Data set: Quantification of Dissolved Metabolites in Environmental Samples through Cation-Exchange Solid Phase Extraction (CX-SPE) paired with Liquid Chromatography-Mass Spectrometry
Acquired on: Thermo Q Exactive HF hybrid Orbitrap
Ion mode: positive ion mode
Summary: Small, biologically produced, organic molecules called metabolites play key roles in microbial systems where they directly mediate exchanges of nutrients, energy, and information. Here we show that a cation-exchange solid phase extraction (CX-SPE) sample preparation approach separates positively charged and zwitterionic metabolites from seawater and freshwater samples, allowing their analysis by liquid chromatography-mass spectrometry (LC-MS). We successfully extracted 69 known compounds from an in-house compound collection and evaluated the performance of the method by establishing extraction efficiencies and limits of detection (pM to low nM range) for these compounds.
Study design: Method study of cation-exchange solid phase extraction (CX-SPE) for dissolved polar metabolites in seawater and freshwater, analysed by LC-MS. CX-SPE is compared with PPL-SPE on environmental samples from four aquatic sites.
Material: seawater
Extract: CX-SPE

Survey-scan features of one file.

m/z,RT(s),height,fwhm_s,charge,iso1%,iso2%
292.036,558,4.1e5,23,-,-,-
191.054,558,1.8e5,10,-,-,-
294.033,558,1.5e5,23,-,-,-
117.114,559,1.3e6,19,-,-,-
349.994,559,1.4e5,22,-,-,-
121.102,560,2.4e5,10,-,-,-
134.081,560,1.6e5,11,-,-,-
212.095,560,4.5e7,512,1,7,1
123.115,560,4.1e6,10,1,5,1
122.109,560,9.4e5,9,-,-,-
60.045,560,8.0e5,21,-,-,-
77.110,560,3.8e5,10,-,-,-
155.087,560,3.2e5,19,-,-,-
213.094,560,2.0e5,13,-,-,-
194.118,561,9.0e5,18,1,11,-
141.030,561,1.9e5,6,-,-,-
334.203,561,1.6e5,8,1,11,-
257.153,561,1.4e5,16,-,-,-
87.092,563,6.1e6,3,-,-,-
73.077,563,4.4e6,3,-,-,-
111.092,563,3.4e6,3,-,-,-
101.071,563,2.7e6,3,-,-,-
112.087,563,2.6e6,5,1,5,-
97.077,563,2.5e6,3,-,-,-
141.074,563,1.9e6,3,-,-,-
98.072,563,1.7e6,3,-,-,-
85.077,563,1.4e6,3,-,-,-
181.012,563,1.3e6,3,-,-,-
113.108,563,8.3e5,3,-,-,-
126.103,563,7.1e5,3,-,-,-
110.072,563,6.2e5,4,-,-,-
124.100,563,6.1e5,3,-,-,-
129.102,563,5.0e5,3,-,-,-
140.082,563,4.9e5,3,-,-,-
99.092,563,4.7e5,3,-,-,-
115.087,563,4.4e5,3,-,-,-
154.098,563,3.8e5,4,-,-,-
109.076,563,3.8e5,5,-,-,-
102.067,563,3.7e5,4,-,-,-
80.948,563,3.4e5,19,-,-,-
151.098,563,3.3e5,3,-,-,-
103.087,563,3.3e5,3,-,-,-
136.087,563,3.3e5,3,-,-,-
122.072,563,3.2e5,3,-,-,-
127.087,563,2.7e5,3,-,-,-
138.103,563,2.6e5,3,-,-,-
150.103,563,2.6e5,3,-,-,-
100.087,563,2.4e5,5,-,-,-
163.098,563,2.3e5,3,-,-,-
165.114,563,2.3e5,4,-,-,-
126.066,563,2.1e5,3,-,-,-
168.113,563,2.0e5,3,-,-,-
117.066,563,1.8e5,3,-,-,-
84.056,563,1.8e5,4,-,-,-
89.072,563,1.8e5,3,-,-,-
131.082,563,1.7e5,3,-,-,-
114.067,563,1.6e5,3,-,-,-
128.082,563,1.6e5,5,-,-,-
140.118,563,1.5e5,4,-,-,-
178.109,563,1.5e5,3,-,-,-
145.097,563,1.5e5,3,-,-,-
167.093,563,1.5e5,3,-,-,-
82.946,563,1.3e5,20,-,-,-
175.098,563,1.3e5,3,-,-,-
148.087,563,1.2e5,3,-,-,-
149.082,564,1.6e5,3,-,-,-
190.108,564,1.5e5,5,-,-,-
142.098,564,1.5e5,3,-,-,-
166.098,564,1.2e5,5,-,-,-
152.082,564,1.1e5,4,-,-,-
128.954,570,2.7e5,5,-,-,-
445.165,572,1.5e6,42,1,16,-
144.982,575,5.6e5,407,-,-,-
60.045,576,7.6e5,7,-,-,-
106.087,578,2.0e5,23,-,-,-
213.094,581,1.3e5,18,-,-,-
250.051,583,8.1e5,78,-,-,-
143.082,584,1.6e5,12,-,-,-
447.159,584,1.2e5,44,-,-,-
132.102,587,3.3e5,12,1,8,-
429.016,587,1.9e5,183,1,13,-
100.076,587,1.7e5,16,-,-,-
87.092,592,1.7e6,4,-,-,-
73.077,592,1.2e6,4,-,-,-
111.092,592,1.0e6,4,-,-,-
101.071,592,8.7e5,4,-,-,-
97.077,592,7.4e5,4,-,-,-
98.072,592,6.5e5,4,-,-,-
141.074,592,5.9e5,4,-,-,-
181.012,592,4.4e5,4,-,-,-
85.077,592,3.5e5,4,-,-,-
113.108,592,2.8e5,4,-,-,-
114.103,592,2.2e5,5,-,-,-
129.102,592,2.0e5,4,-,-,-
142.080,592,1.7e5,6,-,-,-
130.098,592,1.7e5,5,-,-,-
140.082,592,1.7e5,4,-,-,-
137.082,592,1.7e5,4,-,-,-
124.100,592,1.6e5,4,-,-,-
102.067,592,1.6e5,4,-,-,-
